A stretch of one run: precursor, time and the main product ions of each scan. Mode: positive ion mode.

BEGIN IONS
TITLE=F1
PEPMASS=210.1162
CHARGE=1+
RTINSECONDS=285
65.976 2
67.055 3
85.002 2
85.898 2
95.087 7
96.082 11
110.062 7
110.940 3
123.082 8
124.078 100
138.094 3
164.109 17
165.094 7
167.097 6
168.104 3
184.807 2
192.105 10
210.115 41
END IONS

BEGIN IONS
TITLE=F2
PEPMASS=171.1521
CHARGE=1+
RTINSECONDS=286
55.055 25
69.071 7
71.930 4
72.046 93
83.087 35
89.072 80
89.941 12
93.071 8
100.113 6
107.087 7
107.952 6
111.046 4
111.082 20
125.098 11
130.969 11
148.979 21
169.082 3
171.152 100
END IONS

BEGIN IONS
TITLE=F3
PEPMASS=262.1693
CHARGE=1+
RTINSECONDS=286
57.035 35
67.056 5
71.050 6
81.071 11
99.045 7
99.082 90
101.924 5
108.870 4
109.066 5
111.082 6
113.062 50
121.103 7
125.098 7
127.077 100
167.109 10
185.120 18
209.121 7
227.131 10
END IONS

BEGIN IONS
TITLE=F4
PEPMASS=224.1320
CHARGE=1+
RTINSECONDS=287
53.040 2
58.066 16
60.082 9
77.040 3
79.055 24
91.056 19
93.071 69
95.051 4
105.046 4
113.966 6
119.051 9
121.067 25
141.961 2
155.976 3
159.972 3
165.057 40
180.822 2
224.132 100
END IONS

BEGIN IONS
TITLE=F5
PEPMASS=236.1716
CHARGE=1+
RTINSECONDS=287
56.051 40
81.966 6
86.098 35
87.101 14
104.072 100
105.075 19
107.054 9
133.107 20
135.086 10
171.123 15
236.171 42
END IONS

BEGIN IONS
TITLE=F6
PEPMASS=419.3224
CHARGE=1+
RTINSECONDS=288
57.071 51
71.087 100
85.102 50
113.112 4
121.030 5
124.979 4
127.150 7
147.047 5
149.026 91
160.060 4
167.036 11
287.097 9
END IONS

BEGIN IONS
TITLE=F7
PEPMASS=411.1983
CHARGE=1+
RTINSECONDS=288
72.082 2
89.040 4
89.109 3
91.056 4
98.043 1
117.035 17
119.051 11
145.031 64
147.046 51
149.063 6
177.057 100
178.176 2
210.022 2
218.121 4
235.148 30
265.159 25
411.198 8
END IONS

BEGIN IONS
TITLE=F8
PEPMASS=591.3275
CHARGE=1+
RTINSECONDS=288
81.071 9
136.078 18
164.073 19
180.105 6
211.126 17
212.134 10
225.142 22
239.155 5
269.132 5
270.141 6
271.146 10
283.148 8
285.164 32
343.170 77
344.178 100
467.249 18
468.258 7
591.326 91
END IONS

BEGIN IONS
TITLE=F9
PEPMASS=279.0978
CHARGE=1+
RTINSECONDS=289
52.902 2
57.071 3
108.046 2
124.089 3
130.078 2
149.026 66
156.012 2
173.054 6
201.050 34
219.060 40
279.097 100
END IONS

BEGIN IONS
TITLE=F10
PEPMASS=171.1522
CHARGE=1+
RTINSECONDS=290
55.055 25
71.930 5
72.046 100
83.050 4
83.087 35
89.072 91
89.941 8
93.071 4
99.101 4
100.114 6
107.087 5
107.952 4
111.046 6
111.082 15
125.098 13
130.969 15
148.979 18
171.152 83
END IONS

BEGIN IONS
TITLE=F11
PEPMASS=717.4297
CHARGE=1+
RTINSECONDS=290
70.066 100
72.082 39
86.098 82
120.083 81
132.104 11
181.100 6
185.168 31
209.096 5
213.163 23
219.152 3
229.135 5
229.158 87
249.128 4
277.122 19
360.233 11
461.279 7
489.279 28
717.423 3
END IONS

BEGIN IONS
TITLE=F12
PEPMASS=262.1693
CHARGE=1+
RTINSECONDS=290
67.055 10
81.071 8
83.051 16
93.071 8
99.082 9
109.103 8
111.046 44
111.082 13
121.103 8
127.077 13
135.119 11
153.130 16
163.114 33
173.099 9
181.125 30
191.110 37
209.121 24
227.131 100
END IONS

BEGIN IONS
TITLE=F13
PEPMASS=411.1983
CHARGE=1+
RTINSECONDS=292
72.082 3
89.040 6
89.109 4
91.056 7
107.051 7
117.035 17
119.051 14
145.031 57
147.046 56
149.062 5
177.057 100
213.093 3
214.097 3
218.121 5
235.147 27
261.127 3
265.158 27
411.196 9
END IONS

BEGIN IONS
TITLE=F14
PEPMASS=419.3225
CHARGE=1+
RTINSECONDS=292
57.071 38
71.087 100
85.103 50
127.150 5
149.026 81
167.036 5
177.083 4
END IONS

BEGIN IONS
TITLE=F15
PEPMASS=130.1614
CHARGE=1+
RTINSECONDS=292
57.071 8
74.025 11
74.098 8
84.046 3
84.082 2
85.066 4
86.098 3
87.005 6
88.113 49
89.941 3
107.952 3
111.999 1
130.161 100
END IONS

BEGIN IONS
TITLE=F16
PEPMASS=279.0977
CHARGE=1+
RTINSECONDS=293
57.071 3
108.046 3
109.865 2
124.089 4
149.026 56
173.054 7
201.050 20
202.802 2
204.047 3
210.907 2
219.060 42
279.098 100
END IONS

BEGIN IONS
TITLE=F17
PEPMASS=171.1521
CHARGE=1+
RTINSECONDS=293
55.055 23
55.993 3
66.013 3
72.046 100
83.087 31
89.072 75
89.941 8
93.071 4
107.952 5
111.082 11
125.098 9
130.969 9
148.979 16
171.152 85
END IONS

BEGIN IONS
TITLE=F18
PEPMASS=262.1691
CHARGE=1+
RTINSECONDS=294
67.056 9
79.055 6
83.050 18
93.072 10
99.082 8
109.103 8
111.046 45
111.082 12
113.061 6
121.103 7
127.077 11
145.103 11
153.129 20
163.114 29
181.125 31
191.110 38
209.120 31
227.131 100
END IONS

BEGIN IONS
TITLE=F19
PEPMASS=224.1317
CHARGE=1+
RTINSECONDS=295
58.066 14
60.082 7
77.040 2
79.055 24
91.056 18
93.071 71
95.051 5
103.056 3
105.046 4
113.965 5
119.051 8
121.067 23
155.977 3
159.972 3
165.057 34
177.959 2
200.976 3
224.132 100
END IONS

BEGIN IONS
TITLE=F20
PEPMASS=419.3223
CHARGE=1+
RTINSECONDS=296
57.071 48
71.087 100
85.103 51
109.129 4
127.150 6
149.026 81
167.035 5
END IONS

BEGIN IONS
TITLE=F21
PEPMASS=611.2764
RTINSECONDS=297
119.088 10
126.024 100
157.104 16
183.119 14
197.136 13
199.151 16
208.066 30
209.136 17
225.168 10
227.147 19
235.152 19
317.231 18
335.242 70
460.259 47
478.270 92
496.278 25
514.292 74
531.319 24
END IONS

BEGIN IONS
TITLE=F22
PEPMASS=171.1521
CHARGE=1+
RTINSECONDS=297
55.055 24
72.046 100
83.087 32
89.072 100
89.941 7
107.088 6
107.952 5
111.046 3
111.082 12
125.098 8
130.968 13
148.979 20
171.152 88
END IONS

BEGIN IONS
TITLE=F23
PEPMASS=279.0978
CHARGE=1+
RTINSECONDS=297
57.071 4
82.034 2
113.085 3
121.030 3
123.082 2
124.089 4
142.893 3
149.026 63
156.014 3
166.841 2
173.055 5
183.040 3
201.049 26
204.047 4
207.859 3
219.060 38
230.136 3
279.098 100
END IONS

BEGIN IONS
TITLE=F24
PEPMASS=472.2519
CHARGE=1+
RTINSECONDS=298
96.082 2
108.046 6
120.083 4
121.091 2
124.078 10
136.114 3
138.094 5
140.073 2
150.057 1
152.034 1
162.094 2
166.089 1
168.068 6
180.105 100
303.175 22
347.165 24
472.251 8
END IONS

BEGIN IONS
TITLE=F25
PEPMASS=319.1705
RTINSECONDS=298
79.056 11
106.067 13
124.078 11
134.062 7
148.078 100
166.089 71
184.059 7
194.084 41
273.164 30
288.950 7
END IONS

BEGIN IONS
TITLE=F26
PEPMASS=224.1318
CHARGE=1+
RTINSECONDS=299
53.040 3
58.066 16
60.082 9
77.040 4
79.055 23
91.056 13
93.071 76
95.051 4
103.055 2
105.046 4
113.965 5
119.051 8
121.067 23
141.961 2
155.977 2
159.971 2
165.057 36
224.132 100
END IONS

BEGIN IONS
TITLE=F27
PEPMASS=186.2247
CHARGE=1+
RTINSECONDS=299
55.936 5
57.071 9
59.942 6
74.098 7
74.954 3
100.969 14
115.956 10
116.954 8
117.970 4
118.970 15
119.977 19
130.161 25
133.967 4
142.936 3
162.970 3
163.943 4
181.953 4
186.225 100
END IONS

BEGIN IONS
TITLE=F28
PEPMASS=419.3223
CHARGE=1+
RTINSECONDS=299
57.071 58
71.087 100
85.103 55
100.062 4
149.026 95
211.002 5
347.907 6
END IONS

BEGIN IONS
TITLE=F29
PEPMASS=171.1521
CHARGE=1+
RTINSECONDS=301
51.899 3
55.055 27
69.071 3
72.046 95
81.071 4
83.087 28
89.072 100
89.941 9
93.071 4
100.114 4
107.087 4
111.082 12
125.098 9
130.969 6
133.864 3
148.979 14
165.792 4
171.152 84
END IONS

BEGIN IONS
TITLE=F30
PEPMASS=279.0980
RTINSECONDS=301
57.071 4
78.015 2
108.046 3
117.927 2
124.089 3
129.078 2
149.026 59
150.813 3
173.055 6
201.049 32
219.060 44
279.098 100
END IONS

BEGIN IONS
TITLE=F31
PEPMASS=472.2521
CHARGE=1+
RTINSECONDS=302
108.046 6
120.083 5
121.091 3
124.078 10
134.099 1
136.114 2
138.094 5
162.094 2
166.089 1
168.068 6
180.105 100
303.175 22
347.165 31
472.251 9
END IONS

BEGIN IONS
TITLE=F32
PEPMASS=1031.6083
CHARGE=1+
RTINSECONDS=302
81.071 10
93.071 8
95.087 7
105.072 10
107.088 7
108.013 11
119.087 9
126.024 100
133.103 7
145.104 7
147.119 11
159.119 15
161.135 9
173.135 7
337.258 13
462.274 34
480.285 89
498.298 9
END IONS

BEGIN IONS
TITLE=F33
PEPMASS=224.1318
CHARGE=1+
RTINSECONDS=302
58.066 15
60.082 7
77.040 3
79.055 22
91.056 17
93.071 74
95.051 5
102.951 1
105.046 2
113.966 4
119.051 8
121.067 22
126.069 2
155.977 2
159.972 2
165.057 35
200.975 2
224.132 100
END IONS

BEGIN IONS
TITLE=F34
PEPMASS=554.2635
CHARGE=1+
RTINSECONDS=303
57.937 6
107.087 7
161.162 7
163.980 15
167.185 8
183.173 9
234.737 7
236.297 7
518.243 10
524.994 8
536.249 35
554.264 100
END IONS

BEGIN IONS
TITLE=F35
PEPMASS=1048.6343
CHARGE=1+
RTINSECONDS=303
81.071 7
93.072 7
95.087 8
105.072 7
108.013 6
119.088 6
126.024 100
131.088 6
133.104 6
145.104 8
147.119 9
159.119 8
199.152 8
319.247 6
337.258 14
462.273 15
480.285 65
498.296 15
END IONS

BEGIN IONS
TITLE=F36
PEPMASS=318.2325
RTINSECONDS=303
57.035 14
59.050 7
69.071 8
81.071 7
93.071 11
95.087 15
97.066 47
99.046 100
101.061 18
109.067 12
111.046 10
115.077 17
119.088 8
125.062 7
137.098 8
157.088 43
255.164 8
301.170 8
END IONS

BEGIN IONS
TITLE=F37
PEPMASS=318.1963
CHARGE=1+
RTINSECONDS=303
57.035 7
69.071 8
93.071 6
95.087 10
97.066 49
99.046 100
101.062 10
105.072 6
109.067 9
111.046 8
115.077 19
123.083 10
125.062 6
127.077 6
137.098 7
157.089 45
283.158 9
318.194 7
END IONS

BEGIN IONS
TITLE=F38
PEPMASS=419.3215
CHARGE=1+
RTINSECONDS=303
57.071 57
67.056 4
71.087 92
80.095 4
85.103 53
99.046 5
113.119 4
121.030 5
127.150 6
147.975 5
149.026 100
167.038 5
209.906 5
314.253 5
END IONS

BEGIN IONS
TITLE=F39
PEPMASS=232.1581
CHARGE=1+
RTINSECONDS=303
55.055 4
57.035 10
59.050 5
67.055 5
69.071 14
79.056 4
95.087 17
97.066 100
99.046 35
101.061 14
109.103 8
115.077 7
123.082 15
125.062 5
137.098 9
174.131 6
215.131 4
END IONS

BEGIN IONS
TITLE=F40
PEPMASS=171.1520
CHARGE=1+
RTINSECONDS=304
55.055 20
72.046 92
83.087 33
89.072 72
89.941 6
93.071 6
100.114 6
107.088 5
107.952 5
111.082 11
125.098 6
130.968 5
148.979 15
171.152 100
END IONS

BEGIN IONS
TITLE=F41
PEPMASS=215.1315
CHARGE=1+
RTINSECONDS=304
55.055 9
57.035 15
59.050 11
67.055 10
69.071 12
73.066 5
79.056 12
81.071 7
83.050 6
87.904 6
95.087 22
97.066 100
99.046 38
101.061 16
109.103 5
123.082 19
185.877 5
END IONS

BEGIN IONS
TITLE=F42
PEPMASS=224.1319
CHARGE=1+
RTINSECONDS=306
58.066 17
60.082 9
77.039 2
79.055 26
91.056 17
93.071 70
95.050 5
103.056 3
105.046 4
113.966 5
119.051 8
121.067 24
141.961 2
155.977 3
159.972 3
165.057 39
200.976 2
224.132 100
END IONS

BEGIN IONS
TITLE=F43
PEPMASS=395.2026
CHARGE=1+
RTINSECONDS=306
80.108 7
81.071 10
95.087 8
99.133 7
120.083 20
124.077 16
198.094 24
212.110 24
226.126 26
254.121 12
270.117 11
271.124 100
272.132 60
395.202 89
END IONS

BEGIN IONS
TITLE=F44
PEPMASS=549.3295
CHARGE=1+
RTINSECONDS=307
81.071 9
95.087 9
105.072 9
126.024 100
157.104 11
197.135 15
199.151 13
208.067 31
209.135 10
211.152 9
225.131 9
317.231 14
335.241 32
460.259 57
478.270 93
496.279 28
514.292 16
532.296 13
END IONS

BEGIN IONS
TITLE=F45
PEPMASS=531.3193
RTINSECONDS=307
81.071 12
95.087 12
105.072 11
107.087 11
119.087 8
123.083 12
126.024 100
147.119 8
157.104 10
159.118 8
175.113 8
307.248 9
335.242 26
353.254 9
460.259 26
478.269 73
489.598 8
496.281 69
END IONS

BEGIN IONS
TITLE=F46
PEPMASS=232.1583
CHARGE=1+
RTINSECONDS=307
55.055 5
57.035 7
59.050 5
69.071 5
79.056 8
95.087 18
97.066 100
99.046 23
101.061 9
109.103 8
109.854 3
111.019 3
123.082 12
125.062 4
137.098 9
174.930 3
202.968 4
215.132 4
END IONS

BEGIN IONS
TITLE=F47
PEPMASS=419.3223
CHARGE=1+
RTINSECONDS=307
57.071 46
71.087 100
79.894 4
85.103 46
127.150 8
149.026 77
259.887 4
END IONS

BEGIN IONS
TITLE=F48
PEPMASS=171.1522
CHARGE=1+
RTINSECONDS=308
55.055 26
65.904 3
69.071 3
71.931 4
72.046 100
83.087 24
89.072 84
89.941 12
93.071 4
100.114 9
107.952 5
111.082 13
125.098 6
130.969 13
148.979 14
171.152 98
END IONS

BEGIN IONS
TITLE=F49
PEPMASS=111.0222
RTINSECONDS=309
55.055 4
70.066 4
79.000 6
82.923 2
83.062 4
87.005 4
88.006 100
93.071 4
97.011 43
100.126 3
END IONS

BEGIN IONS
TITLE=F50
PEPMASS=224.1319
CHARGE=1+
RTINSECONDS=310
58.066 15
60.082 9
77.040 4
79.056 27
91.056 17
93.071 65
95.051 5
103.056 3
105.046 4
113.966 5
119.051 8
121.067 27
141.961 2
155.977 5
159.972 3
165.057 38
200.976 5
224.132 100
END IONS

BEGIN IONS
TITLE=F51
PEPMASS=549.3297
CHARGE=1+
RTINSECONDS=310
81.071 7
105.072 9
107.087 7
119.087 7
126.024 51
145.104 10
159.119 10
171.120 10
197.136 13
199.151 9
213.167 8
253.199 9
307.247 12
335.242 7
460.258 10
478.270 100
496.280 19
514.291 11
END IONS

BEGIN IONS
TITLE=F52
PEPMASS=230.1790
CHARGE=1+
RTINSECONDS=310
55.055 9
57.071 5
67.055 7
69.071 19
79.056 5
81.071 11
83.087 18
93.071 15
95.087 6
97.066 6
107.087 9
111.082 6
121.103 5
149.135 22
166.162 22
167.146 7
184.172 7
212.168 100
END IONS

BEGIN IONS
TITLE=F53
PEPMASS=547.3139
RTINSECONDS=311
79.056 6
81.071 9
91.055 6
93.071 12
95.087 13
105.072 11
107.087 9
108.013 5
109.103 9
119.088 6
121.103 8
126.024 53
133.103 6
145.104 7
147.119 11
159.120 6
387.259 54
512.276 100
END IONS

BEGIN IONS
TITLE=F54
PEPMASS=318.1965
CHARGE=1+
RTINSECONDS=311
55.055 8
57.035 8
59.050 13
67.055 8
69.071 11
95.087 14
97.066 100
99.046 63
101.061 43
109.066 9
113.061 7
115.077 36
123.082 14
137.099 14
157.088 25
183.105 7
301.168 6
318.196 10
END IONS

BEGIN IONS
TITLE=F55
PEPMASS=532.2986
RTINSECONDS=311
81.071 11
93.071 9
95.087 8
105.072 12
107.087 13
108.013 8
126.024 100
143.088 9
145.104 11
159.119 12
197.135 9
307.247 9
335.242 23
460.260 26
478.270 64
479.273 14
496.280 14
497.283 12
END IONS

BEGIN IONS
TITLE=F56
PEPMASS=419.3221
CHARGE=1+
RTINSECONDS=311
57.071 46
71.087 100
85.103 62
94.897 5
105.072 6
124.146 5
127.150 11
131.141 4
139.815 4
149.026 96
417.468 6
END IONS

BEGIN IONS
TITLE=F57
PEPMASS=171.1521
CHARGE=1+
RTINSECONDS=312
55.055 23
72.046 100
83.087 36
89.072 93
89.941 8
93.071 4
100.114 5
107.952 5
111.082 9
113.061 4
125.099 5
130.969 6
148.979 17
171.152 98
END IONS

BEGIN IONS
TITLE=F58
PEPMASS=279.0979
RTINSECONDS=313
57.071 3
81.013 2
94.890 2
105.071 2
124.089 4
147.083 3
149.026 64
173.055 5
201.050 28
204.047 3
219.060 33
279.098 100
END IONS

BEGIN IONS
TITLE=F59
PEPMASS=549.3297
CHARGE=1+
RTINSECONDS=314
93.071 12
105.072 9
107.087 13
126.024 63
145.104 14
159.119 11
171.119 15
197.136 14
199.151 10
213.167 10
253.200 19
255.214 11
307.247 11
335.243 15
460.261 17
478.270 100
496.280 24
514.291 17
END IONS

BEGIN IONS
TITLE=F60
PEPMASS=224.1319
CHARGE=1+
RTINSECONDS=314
58.066 14
60.082 9
77.040 3
79.055 23
91.056 21
93.071 71
95.051 6
103.056 3
105.047 3
113.966 7
119.051 10
121.067 23
141.961 2
143.013 2
155.977 2
165.057 47
200.976 2
224.132 100
END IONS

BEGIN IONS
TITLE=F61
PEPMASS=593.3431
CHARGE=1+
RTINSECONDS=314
116.958 5
121.091 7
136.078 8
164.074 8
180.104 5
211.126 11
212.134 11
225.142 8
271.149 7
272.165 5
283.148 11
285.164 33
343.170 38
344.177 100
406.387 8
468.255 16
469.264 7
593.340 86
END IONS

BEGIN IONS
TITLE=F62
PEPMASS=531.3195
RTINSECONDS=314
81.071 10
93.071 8
95.087 15
105.071 13
119.088 10
126.024 100
133.103 12
143.088 12
157.105 9
173.136 8
208.066 8
335.243 16
353.252 18
371.258 9
460.257 18
478.270 62
496.280 56
514.290 11
END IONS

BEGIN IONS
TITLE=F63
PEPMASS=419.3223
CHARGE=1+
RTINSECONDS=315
57.071 50
71.087 100
85.103 48
97.962 4
114.897 5
116.023 5
121.030 7
127.150 7
149.026 85
END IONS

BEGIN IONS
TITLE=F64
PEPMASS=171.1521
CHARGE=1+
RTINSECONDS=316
55.055 25
63.942 3
71.930 4
72.046 100
81.955 3
82.109 4
83.087 36
84.864 3
89.072 84
89.941 11
100.114 8
109.103 9
111.082 10
125.098 9
130.968 7
133.173 4
148.979 12
171.152 99
END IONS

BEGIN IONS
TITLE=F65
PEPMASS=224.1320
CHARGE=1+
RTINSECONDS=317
53.040 2
58.066 14
60.082 8
79.055 23
91.056 16
93.071 70
95.051 3
103.056 2
105.046 5
113.966 5
119.051 7
121.067 22
141.961 2
155.977 3
159.972 3
165.057 39
200.976 2
224.132 100
END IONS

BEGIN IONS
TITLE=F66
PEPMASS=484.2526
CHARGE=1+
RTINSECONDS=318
82.066 4
110.062 12
120.083 4
138.056 4
152.073 30
164.073 6
166.089 14
180.105 22
194.085 5
197.109 4
198.119 5
270.141 4
271.148 23
299.144 5
303.175 11
331.170 32
359.165 100
484.251 4
END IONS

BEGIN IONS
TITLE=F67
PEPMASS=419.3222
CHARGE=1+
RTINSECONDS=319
57.071 52
71.087 100
79.055 5
85.103 54
88.052 4
121.030 5
141.135 5
149.026 88
END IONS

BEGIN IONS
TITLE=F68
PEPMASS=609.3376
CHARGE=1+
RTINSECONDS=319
96.082 3
120.083 4
124.078 25
134.098 4
136.078 2
138.093 8
164.073 6
180.105 100
181.108 2
258.784 2
287.144 2
303.175 45
304.179 2
317.154 3
466.238 2
468.246 2
484.249 4
591.324 5
END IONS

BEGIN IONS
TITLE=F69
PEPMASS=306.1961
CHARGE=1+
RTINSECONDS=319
55.055 9
57.035 14
59.050 15
67.055 13
69.071 12
71.050 10
79.056 6
81.071 6
95.051 8
97.066 35
99.046 7
101.061 10
111.082 17
113.061 100
180.105 61
181.108 87
202.058 5
227.024 6
END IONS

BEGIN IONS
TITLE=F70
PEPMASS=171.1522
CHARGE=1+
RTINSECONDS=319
51.979 3
55.055 29
67.055 4
72.046 100
83.087 32
89.072 95
89.941 8
93.071 5
100.114 9
107.087 4
109.103 12
111.082 14
113.061 5
125.098 8
130.968 5
148.979 8
153.093 5
171.152 97
END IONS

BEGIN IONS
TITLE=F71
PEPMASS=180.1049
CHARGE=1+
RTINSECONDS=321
120.082 31
121.090 20
162.094 8
180.105 100
END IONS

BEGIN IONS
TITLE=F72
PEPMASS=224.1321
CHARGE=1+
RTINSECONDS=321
58.066 16
60.082 10
77.040 3
79.056 22
91.056 17
93.071 69
95.051 4
102.950 2
103.056 2
105.047 4
113.966 6
119.051 5
121.067 26
141.961 3
155.977 3
159.972 3
165.057 43
224.132 100
END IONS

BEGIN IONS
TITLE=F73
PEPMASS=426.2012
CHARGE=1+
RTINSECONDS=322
55.055 4
81.071 6
91.056 4
93.072 6
97.103 4
109.103 6
126.024 10
137.099 12
149.099 7
165.094 100
177.094 7
189.094 11
203.110 27
205.126 5
273.152 4
283.173 14
301.185 35
426.200 20
END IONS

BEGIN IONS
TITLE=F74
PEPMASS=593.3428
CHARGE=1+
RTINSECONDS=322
132.082 6
132.884 5
136.078 17
164.073 8
211.126 14
212.134 15
225.142 17
271.150 9
282.134 5
283.150 7
285.165 37
343.171 61
344.178 99
442.374 6
468.257 17
469.264 10
493.431 6
593.343 100
END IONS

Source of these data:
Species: Mus musculus
Mass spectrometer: Q Exactive
Study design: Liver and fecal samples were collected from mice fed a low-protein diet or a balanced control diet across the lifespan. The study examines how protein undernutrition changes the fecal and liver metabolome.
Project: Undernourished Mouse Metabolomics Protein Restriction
